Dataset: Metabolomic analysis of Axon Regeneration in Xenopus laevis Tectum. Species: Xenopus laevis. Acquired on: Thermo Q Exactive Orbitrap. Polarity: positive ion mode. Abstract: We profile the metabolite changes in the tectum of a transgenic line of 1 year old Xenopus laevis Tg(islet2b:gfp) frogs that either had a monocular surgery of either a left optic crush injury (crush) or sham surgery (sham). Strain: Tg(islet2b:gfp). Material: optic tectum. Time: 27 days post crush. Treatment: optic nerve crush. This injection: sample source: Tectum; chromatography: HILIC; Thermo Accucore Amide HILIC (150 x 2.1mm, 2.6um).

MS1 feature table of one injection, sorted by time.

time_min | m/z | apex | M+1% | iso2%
8.95 | 105.0424 | 1.4e5 | - | -
8.98 | 104.1071 | 4.6e5 | 6 | -
8.98 | 284.3300 | 2.5e5 | 21 | -
8.98 | 113.1073 | 1.7e5 | 6 | -
8.98 | 74.0969 | 1.3e5 | 6 | -
9.05 | 104.1070 | 2.0e5 | 14 | -
9.12 | 105.0424 | 1.3e5 | - | -
9.19 | 104.1071 | 1.4e5 | - | -
9.28 | 284.3300 | 1.4e5 | 22 | -
9.40 | 83.0607 | 3.4e5 | 5 | -
9.40 | 113.1073 | 2.3e5 | 8 | -
9.40 | 284.3300 | 2.0e5 | 21 | 2
9.40 | 79.9901 | 1.8e5 | - | -
9.40 | 208.0386 | 1.2e5 | 9 | -
9.59 | 113.1072 | 1.6e5 | 7 | -
9.59 | 102.0914 | 1.4e5 | 5 | -
9.59 | 284.3299 | 1.4e5 | 19 | -
9.61 | 74.0969 | 1.8e5 | 5 | -
9.80 | 113.1072 | 2.0e5 | 7 | -
9.80 | 102.0914 | 1.7e5 | 5 | -
9.80 | 284.3299 | 1.4e5 | 19 | -
9.99 | 105.0424 | 1.2e5 | - | -
10.03 | 104.1071 | 1.8e5 | - | -
10.08 | 113.1073 | 1.4e5 | - | -
10.10 | 105.0424 | 7.6e5 | 4 | -
10.10 | 74.0969 | 2.0e5 | 4 | -
10.10 | 102.0915 | 1.9e5 | 5 | -
10.10 | 83.0608 | 1.3e5 | - | -
10.15 | 284.3300 | 1.4e5 | 21 | 2
10.36 | 74.0969 | 1.4e5 | - | -
10.55 | 105.0424 | 1.4e5 | 10 | -
10.55 | 104.1071 | 1.3e5 | 4 | -
10.57 | 284.3301 | 1.3e5 | 21 | -
10.81 | 102.0915 | 1.9e5 | 5 | -
10.81 | 113.1073 | 1.4e5 | - | -
10.85 | 105.0424 | 2.4e5 | 14 | -
10.86 | 104.1071 | 5.7e5 | 6 | -
10.86 | 74.0969 | 2.2e5 | - | -
10.86 | 113.1073 | 1.2e5 | 8 | -
10.92 | 105.0424 | 1.6e5 | - | -
10.99 | 113.1073 | 1.8e5 | 7 | -
10.99 | 83.0607 | 1.7e5 | - | -
10.99 | 284.3301 | 1.3e5 | 19 | -
11.20 | 83.0607 | 2.1e5 | - | -
11.20 | 284.3300 | 2.0e5 | 21 | -
11.30 | 113.1073 | 1.6e5 | 7 | -
11.30 | 284.3301 | 1.3e5 | 22 | -
11.30 | 104.1071 | 1.3e5 | - | -
11.37 | 113.1073 | 3.7e5 | 7 | -
11.37 | 102.0914 | 3.6e5 | - | -
11.37 | 284.3300 | 2.8e5 | 20 | -
11.37 | 83.0607 | 2.7e5 | - | -
11.37 | 273.1661 | 1.6e5 | 13 | -
11.37 | 208.0386 | 1.4e5 | - | -
11.37 | 313.1973 | 1.3e5 | 17 | -
11.37 | 79.9901 | 1.3e5 | - | -
11.44 | 105.0423 | 3.6e5 | - | -
11.44 | 104.1070 | 3.6e5 | 13 | -
11.44 | 74.0969 | 1.8e5 | 7 | -
11.44 | 113.1073 | 1.6e5 | 10 | -
11.46 | 102.0914 | 2.6e5 | 6 | -
11.46 | 79.9901 | 1.3e5 | - | -
11.49 | 284.3300 | 1.6e5 | 21 | -
11.49 | 273.1661 | 1.2e5 | - | -
11.68 | 74.0969 | 3.9e5 | - | -
11.68 | 83.0607 | 1.6e5 | - | -
11.77 | 113.1073 | 3.6e5 | - | -
11.84 | 74.0969 | 4.9e5 | - | -
11.88 | 273.1660 | 3.1e5 | - | -
11.89 | 125.1070 | 2.5e5 | - | -
11.89 | 167.1536 | 1.5e5 | - | -
11.91 | 104.1070 | 9.1e5 | - | -
11.96 | 273.1660 | 1.0e6 | 14 | -
11.96 | 102.0914 | 8.1e5 | - | -
11.96 | 111.0916 | 7.0e5 | 8 | -
11.96 | 313.1972 | 5.8e5 | 17 | -
11.96 | 125.1071 | 3.6e5 | - | -
11.96 | 215.1246 | 3.3e5 | 7 | -
11.96 | 217.1038 | 3.1e5 | 11 | -
11.96 | 79.9901 | 3.1e5 | - | -
11.96 | 255.1556 | 2.4e5 | 11 | -
11.96 | 261.1298 | 2.1e5 | 10 | -
11.96 | 331.2076 | 1.9e5 | 19 | -
11.96 | 139.1225 | 1.9e5 | - | -
11.96 | 278.2315 | 1.5e5 | 15 | -
11.96 | 168.1126 | 1.4e5 | - | -
11.96 | 493.3115 | 1.2e5 | 29 | -
12.03 | 279.0922 | 1.1e6 | 19 | 2
12.03 | 83.0607 | 9.5e5 | 5 | -
12.03 | 308.2418 | 7.7e5 | 15 | -
12.03 | 352.1810 | 6.2e5 | 21 | -
12.03 | 196.2052 | 5.9e5 | 13 | -
12.03 | 324.1498 | 5.5e5 | 23 | -
12.03 | 182.1897 | 5.2e5 | 13 | -
12.03 | 100.1122 | 4.8e5 | 6 | -
12.03 | 144.9817 | 3.9e5 | 4 | 42
12.03 | 102.1278 | 3.9e5 | - | -
12.03 | 336.2730 | 3.6e5 | 15 | -
12.03 | 296.2420 | 3.4e5 | - | -
12.03 | 130.1587 | 3.3e5 | 12 | -
12.03 | 332.3297 | 3.2e5 | 22 | -
12.03 | 75.1002 | 3.1e5 | - | -
12.03 | 250.2003 | 3.0e5 | - | -
12.03 | 298.3093 | 3.0e5 | 19 | -
12.03 | 97.0762 | 2.7e5 | - | -
12.03 | 240.1796 | 2.6e5 | 10 | -
12.03 | 337.1450 | 2.4e5 | - | -
12.03 | 576.4082 | 2.3e5 | 36 | 7
12.03 | 86.0967 | 2.3e5 | - | -
12.03 | 532.3822 | 2.3e5 | 27 | -
12.03 | 620.4342 | 2.2e5 | - | -
12.03 | 268.2107 | 2.2e5 | - | -
12.03 | 304.2986 | 2.2e5 | 22 | -
12.03 | 251.1843 | 2.1e5 | 12 | -
12.03 | 282.3144 | 2.0e5 | 22 | -
12.03 | 256.2988 | 1.9e5 | 17 | -
12.03 | 222.1691 | 1.9e5 | 14 | -
12.03 | 305.1558 | 1.5e5 | - | -
12.03 | 256.1744 | 1.5e5 | 12 | -
12.03 | 300.3249 | 1.5e5 | 20 | -
12.03 | 114.1276 | 1.4e5 | 9 | -
12.03 | 118.1225 | 1.4e5 | - | -
12.03 | 488.3561 | 1.4e5 | 33 | 5
12.03 | 300.2004 | 1.3e5 | 15 | -
12.03 | 708.4863 | 1.2e5 | - | -
12.05 | 167.1537 | 8.9e5 | 12 | -
12.05 | 353.1438 | 1.5e5 | 29 | -
12.05 | 581.3636 | 1.4e5 | - | -
12.05 | 537.3376 | 1.3e5 | 30 | -
12.24 | 113.1072 | 9.4e5 | - | -
12.24 | 279.0921 | 9.1e5 | 18 | 2
12.24 | 324.1498 | 4.0e5 | 21 | -
12.24 | 296.2419 | 2.8e5 | 15 | -
12.24 | 250.2003 | 2.3e5 | 15 | -
12.24 | 664.4602 | 1.6e5 | - | -
12.24 | 278.2314 | 1.3e5 | - | -
12.31 | 79.9901 | 2.9e5 | - | -
12.31 | 88.1124 | 2.7e5 | - | -
12.31 | 105.1104 | 2.6e5 | 2 | -
12.42 | 102.0914 | 1.4e6 | - | -
12.42 | 113.1073 | 9.6e5 | - | -
12.42 | 86.0967 | 7.6e5 | - | -
12.42 | 298.3092 | 4.7e5 | - | -
12.42 | 256.2988 | 3.5e5 | 16 | -
12.42 | 282.3143 | 3.3e5 | - | -
12.42 | 255.1556 | 2.5e5 | 11 | -
12.42 | 300.3248 | 2.4e5 | 24 | -
12.42 | 274.1694 | 1.5e5 | - | -
12.45 | 74.0968 | 1.5e6 | - | -
12.47 | 86.0967 | 1.3e6 | 4 | -
12.47 | 83.0607 | 1.3e6 | - | -
12.47 | 273.1660 | 1.2e6 | - | -
12.47 | 79.9901 | 8.1e5 | - | -
12.47 | 88.1123 | 5.0e5 | - | -
12.47 | 313.1972 | 4.2e5 | 17 | -
12.47 | 304.2986 | 4.1e5 | - | -
12.47 | 95.0605 | 2.1e5 | - | -
12.47 | 261.1298 | 2.1e5 | 9 | -
12.47 | 331.2077 | 1.9e5 | 15 | -
12.47 | 97.0762 | 1.7e5 | 10 | -
12.49 | 167.1537 | 5.8e5 | - | -
12.50 | 196.2053 | 4.1e5 | - | -
12.54 | 81.0451 | 1.2e5 | - | -
12.56 | 279.0922 | 1.7e6 | 20 | 2
12.56 | 113.1073 | 1.3e6 | - | -
12.56 | 352.1810 | 7.8e5 | 22 | 3
12.56 | 324.1499 | 7.2e5 | 19 | -
12.56 | 296.2420 | 6.1e5 | 14 | -
12.56 | 250.2003 | 4.6e5 | 12 | -
12.56 | 240.1796 | 4.5e5 | 9 | -
12.56 | 251.1843 | 3.7e5 | 12 | -
12.56 | 222.1692 | 3.5e5 | 10 | -
12.56 | 268.2108 | 3.3e5 | 16 | -
12.56 | 336.2730 | 3.1e5 | 16 | -
12.56 | 100.1122 | 2.7e5 | - | -
12.56 | 215.1247 | 2.6e5 | - | -
12.56 | 278.2315 | 2.4e5 | - | -
12.56 | 118.1225 | 2.4e5 | 7 | -
12.56 | 212.1485 | 1.9e5 | - | -
12.56 | 193.1329 | 1.4e5 | - | -
12.56 | 195.1221 | 1.4e5 | - | -
12.66 | 113.1073 | 1.5e6 | - | -
12.66 | 352.1810 | 1.1e6 | 24 | -
12.66 | 324.1499 | 8.9e5 | - | -
12.66 | 298.3093 | 6.5e5 | 21 | -
12.66 | 296.2420 | 6.3e5 | 14 | -
12.66 | 240.1796 | 5.1e5 | 12 | -
12.66 | 282.3144 | 4.9e5 | 22 | -
12.66 | 304.2986 | 4.6e5 | 21 | -
12.66 | 250.2003 | 4.3e5 | 11 | -
12.66 | 167.1537 | 4.2e5 | - | -
12.66 | 256.2988 | 4.0e5 | 16 | -
12.66 | 251.1843 | 3.5e5 | 15 | -
12.66 | 222.1692 | 3.4e5 | 11 | -
12.66 | 300.3249 | 3.3e5 | 21 | -
12.66 | 193.1329 | 2.2e5 | 14 | -
12.66 | 215.1246 | 2.0e5 | - | -
12.66 | 278.2315 | 1.9e5 | - | -
12.66 | 203.1747 | 1.8e5 | - | -
12.66 | 195.1221 | 1.7e5 | - | -
12.66 | 146.1171 | 1.6e5 | - | -
12.66 | 296.2936 | 1.5e5 | - | -
12.73 | 83.0606 | 1.7e6 | 10 | -
12.73 | 100.1121 | 4.7e5 | - | -
12.73 | 87.0919 | 2.4e5 | - | -
12.75 | 100.1122 | 1.7e6 | 6 | -
12.75 | 332.3297 | 1.5e6 | 23 | 3
12.75 | 75.1002 | 1.5e6 | - | -
12.75 | 105.0423 | 1.5e6 | 4 | -
12.75 | 296.2420 | 1.5e6 | 12 | -
12.75 | 196.2052 | 1.3e6 | 11 | -
12.75 | 130.1587 | 1.2e6 | 8 | -
12.75 | 250.2003 | 1.1e6 | 14 | -
12.75 | 240.1796 | 1.1e6 | 10 | -
12.75 | 182.1897 | 1.1e6 | 15 | -
12.75 | 144.9816 | 1.1e6 | 6 | 48
12.75 | 222.1691 | 1.0e6 | 9 | -
12.75 | 298.3092 | 9.8e5 | 19 | 2
12.75 | 273.1660 | 8.9e5 | 14 | -
12.75 | 576.4082 | 8.8e5 | 30 | 4
12.75 | 88.1123 | 8.7e5 | 5 | -
12.75 | 620.4342 | 8.5e5 | 31 | 7
12.75 | 532.3821 | 8.3e5 | 28 | 4
12.75 | 268.2107 | 8.3e5 | 14 | -
12.75 | 251.1843 | 8.3e5 | 12 | -
12.75 | 304.2985 | 7.9e5 | 18 | -
12.75 | 336.2729 | 7.5e5 | 20 | -
12.75 | 111.0916 | 7.5e5 | 7 | -
12.75 | 282.3143 | 7.4e5 | 19 | 12
12.75 | 125.1071 | 7.3e5 | 8 | -
12.75 | 81.0451 | 7.3e5 | - | -
12.75 | 278.2315 | 7.2e5 | 15 | -
12.75 | 118.1225 | 6.7e5 | 6 | -
12.75 | 256.2988 | 6.5e5 | 16 | -
12.75 | 212.1484 | 6.3e5 | 8 | -
12.75 | 488.3561 | 5.9e5 | 27 | 2
12.75 | 664.4602 | 5.8e5 | 36 | 6
12.75 | 300.2004 | 5.7e5 | 14 | -
12.75 | 256.1744 | 5.7e5 | 14 | -
12.75 | 193.1329 | 5.6e5 | 13 | -
12.75 | 114.1276 | 5.3e5 | 8 | -
12.75 | 344.2264 | 5.0e5 | 10 | -
12.75 | 300.3248 | 4.7e5 | 21 | -
12.75 | 360.3608 | 4.6e5 | 24 | -
12.75 | 123.0789 | 4.5e5 | - | -
12.75 | 95.0605 | 4.5e5 | - | -
12.75 | 97.0762 | 4.4e5 | - | -
12.75 | 139.1225 | 4.3e5 | 10 | -
12.75 | 708.4863 | 4.3e5 | 48 | 10
12.75 | 388.2523 | 4.0e5 | 18 | -
12.75 | 195.1220 | 4.0e5 | - | -
12.75 | 215.1246 | 3.7e5 | - | -
12.75 | 326.2522 | 3.5e5 | 14 | -
12.75 | 79.9901 | 3.5e5 | - | -
12.75 | 233.1738 | 3.4e5 | - | -
12.75 | 432.2785 | 3.4e5 | 13 | -
12.75 | 217.1038 | 3.4e5 | - | -
12.75 | 106.0863 | 3.3e5 | - | -
12.75 | 291.2152 | 3.3e5 | 19 | -
12.75 | 444.3301 | 3.2e5 | 19 | -
12.75 | 353.1438 | 3.1e5 | 34 | -
12.75 | 313.1971 | 3.1e5 | 20 | -
12.75 | 263.0878 | 3.0e5 | 18 | -
12.75 | 210.1692 | 2.8e5 | - | -
12.75 | 238.2004 | 2.7e5 | - | -
12.75 | 476.3045 | 2.5e5 | 20 | -
12.75 | 203.1747 | 2.4e5 | 15 | -
12.75 | 752.5124 | 2.4e5 | 42 | 5
12.75 | 429.4035 | 2.4e5 | - | -
12.75 | 296.2935 | 2.3e5 | 18 | -
12.75 | 337.1449 | 2.2e5 | 27 | -
12.75 | 305.1557 | 2.2e5 | 14 | -
12.75 | 114.0661 | 2.1e5 | - | -
12.75 | 158.1534 | 2.1e5 | - | -
12.75 | 448.3614 | 2.1e5 | 22 | -
12.75 | 153.1381 | 2.1e5 | - | -
12.75 | 116.1069 | 2.0e5 | - | -
12.75 | 146.1170 | 1.9e5 | - | -
12.75 | 97.0398 | 1.9e5 | - | -
12.75 | 354.2834 | 1.9e5 | 22 | -
12.75 | 261.1298 | 1.8e5 | 22 | -
12.75 | 90.0916 | 1.8e5 | - | -
12.75 | 350.3250 | 1.8e5 | 16 | -
12.75 | 328.2315 | 1.8e5 | 12 | -
12.75 | 88.0760 | 1.8e5 | - | -
12.75 | 270.3144 | 1.8e5 | 19 | -
12.75 | 141.1381 | 1.7e5 | - | -
12.75 | 202.1794 | 1.7e5 | - | -
12.75 | 744.6504 | 1.7e5 | 41 | -
12.75 | 513.3548 | 1.6e5 | 30 | -
12.75 | 349.1817 | 1.6e5 | - | -
12.75 | 420.3302 | 1.6e5 | - | -
12.75 | 400.3041 | 1.5e5 | 22 | -
12.75 | 796.5386 | 1.5e5 | 68 | -
12.75 | 322.2940 | 1.5e5 | - | -
12.75 | 133.0756 | 1.5e5 | - | -
12.75 | 141.1017 | 1.4e5 | - | -
12.75 | 520.3307 | 1.4e5 | 30 | -
12.75 | 437.2338 | 1.4e5 | 9 | -
12.75 | 239.1479 | 1.4e5 | - | -
12.75 | 364.3406 | 1.4e5 | - | -
12.75 | 384.3455 | 1.3e5 | - | -
12.75 | 472.3613 | 1.3e5 | 36 | -
12.75 | 393.2078 | 1.3e5 | - | -
12.75 | 493.3114 | 1.3e5 | 27 | -
12.75 | 277.0766 | 1.3e5 | - | -
12.75 | 277.1129 | 1.2e5 | 29 | -
12.75 | 336.3094 | 1.2e5 | - | -
12.75 | 122.0810 | 1.2e5 | - | -
12.89 | 74.0968 | 1.7e6 | - | -
12.96 | 105.1104 | 1.2e6 | 2 | -
12.96 | 273.1660 | 1.1e6 | 14 | -
12.96 | 102.1278 | 9.1e5 | 6 | 3
12.96 | 113.1072 | 8.8e5 | - | -
12.96 | 95.0606 | 3.7e5 | - | -
12.96 | 111.0916 | 2.6e5 | - | -
12.96 | 100.1122 | 2.6e5 | 6 | -
12.96 | 331.2077 | 2.1e5 | 16 | -
12.96 | 305.1558 | 1.8e5 | - | -
12.96 | 97.0762 | 1.8e5 | - | -
12.96 | 255.1556 | 1.3e5 | 11 | -
12.98 | 298.3092 | 1.6e6 | 21 | 2
12.98 | 332.3297 | 1.3e6 | 26 | 2
12.98 | 282.3144 | 1.1e6 | 20 | 7
12.98 | 304.2986 | 1.0e6 | 23 | 3
12.98 | 83.0607 | 9.6e5 | 5 | -
12.98 | 167.1537 | 8.8e5 | 9 | 5
12.98 | 352.1810 | 8.5e5 | 22 | -
12.98 | 256.2988 | 7.8e5 | 19 | 1
12.98 | 300.3248 | 6.9e5 | 21 | 2
12.98 | 79.9901 | 4.2e5 | - | -
12.98 | 146.1170 | 4.0e5 | 8 | -
12.98 | 217.1038 | 3.6e5 | 7 | -
12.98 | 313.1972 | 3.6e5 | 18 | -
12.98 | 360.3609 | 3.5e5 | 23 | 3
12.98 | 296.2936 | 2.9e5 | 21 | -
12.98 | 118.1225 | 2.8e5 | 7 | -
12.98 | 263.0878 | 2.7e5 | 19 | 6
12.98 | 215.1246 | 2.3e5 | 11 | -
12.98 | 203.1747 | 2.1e5 | 9 | -
12.98 | 261.1298 | 2.0e5 | 10 | -
12.98 | 346.3090 | 1.7e5 | 21 | -
12.98 | 312.2883 | 1.7e5 | 25 | -
12.98 | 81.0451 | 1.6e5 | - | -
12.98 | 132.1015 | 1.5e5 | 9 | 9
12.98 | 153.1381 | 1.5e5 | 11 | -
12.98 | 116.1069 | 1.5e5 | - | -
12.98 | 342.3353 | 1.4e5 | 24 | -
12.98 | 155.1439 | 1.3e5 | - | -
12.98 | 277.1129 | 1.3e5 | 20 | -
12.98 | 123.0789 | 1.2e5 | - | -
12.98 | 318.2909 | 1.2e5 | 23 | 54
13.05 | 88.1124 | 4.3e5 | - | -
13.06 | 256.2988 | 2.8e5 | 19 | -
13.06 | 79.9901 | 1.5e5 | - | -
13.06 | 217.1039 | 1.2e5 | - | -
13.08 | 113.1072 | 8.6e5 | - | -
13.08 | 273.1661 | 6.0e5 | 13 | -
13.08 | 167.1537 | 5.9e5 | - | -
13.08 | 313.1972 | 4.1e5 | 18 | -
13.08 | 331.2076 | 3.9e5 | 18 | -
13.08 | 304.2986 | 3.7e5 | 26 | -
13.08 | 144.9816 | 3.4e5 | - | -
13.08 | 100.1122 | 2.5e5 | - | -
13.08 | 305.1558 | 2.2e5 | - | -
13.08 | 349.1818 | 2.1e5 | - | -
13.08 | 393.2077 | 1.7e5 | 25 | -
13.08 | 114.1276 | 1.7e5 | - | -
13.08 | 581.3637 | 1.6e5 | - | -
13.08 | 146.9798 | 1.5e5 | - | -
13.08 | 537.3375 | 1.5e5 | - | -
13.08 | 493.3115 | 1.4e5 | 29 | -
13.08 | 625.3896 | 1.3e5 | - | -
13.08 | 261.1298 | 1.3e5 | - | -
13.13 | 83.0607 | 8.0e5 | - | -
13.17 | 167.1537 | 1.7e6 | 9 | 5
13.17 | 130.1587 | 1.7e6 | 10 | -
13.17 | 256.2988 | 1.6e6 | 17 | -
13.17 | 196.2053 | 1.5e6 | 14 | -
13.17 | 193.1329 | 1.3e6 | 13 | -
13.17 | 182.1897 | 1.3e6 | 14 | -
13.17 | 111.0916 | 1.3e6 | 7 | -
13.17 | 118.1225 | 1.3e6 | 5 | -
13.17 | 251.1843 | 1.3e6 | 13 | -
13.17 | 336.2730 | 1.2e6 | 17 | -
13.17 | 95.0606 | 1.1e6 | - | -
13.17 | 268.2108 | 1.1e6 | 16 | -
13.17 | 144.9817 | 1.0e6 | 2 | 50
13.17 | 576.4083 | 1.0e6 | 29 | 5
13.17 | 353.1439 | 1.0e6 | 21 | -
13.17 | 125.1071 | 1.0e6 | 6 | -
13.17 | 81.0451 | 1.0e6 | - | -
13.17 | 250.2003 | 9.8e5 | 13 | -
13.17 | 360.3609 | 8.9e5 | 20 | -
13.17 | 620.4344 | 8.4e5 | 32 | 8
13.17 | 532.3823 | 8.3e5 | 32 | 6
13.17 | 146.1171 | 8.2e5 | 8 | -
13.17 | 114.1276 | 8.2e5 | 8 | -
13.17 | 222.1691 | 8.1e5 | - | -
13.17 | 97.0762 | 7.5e5 | - | -
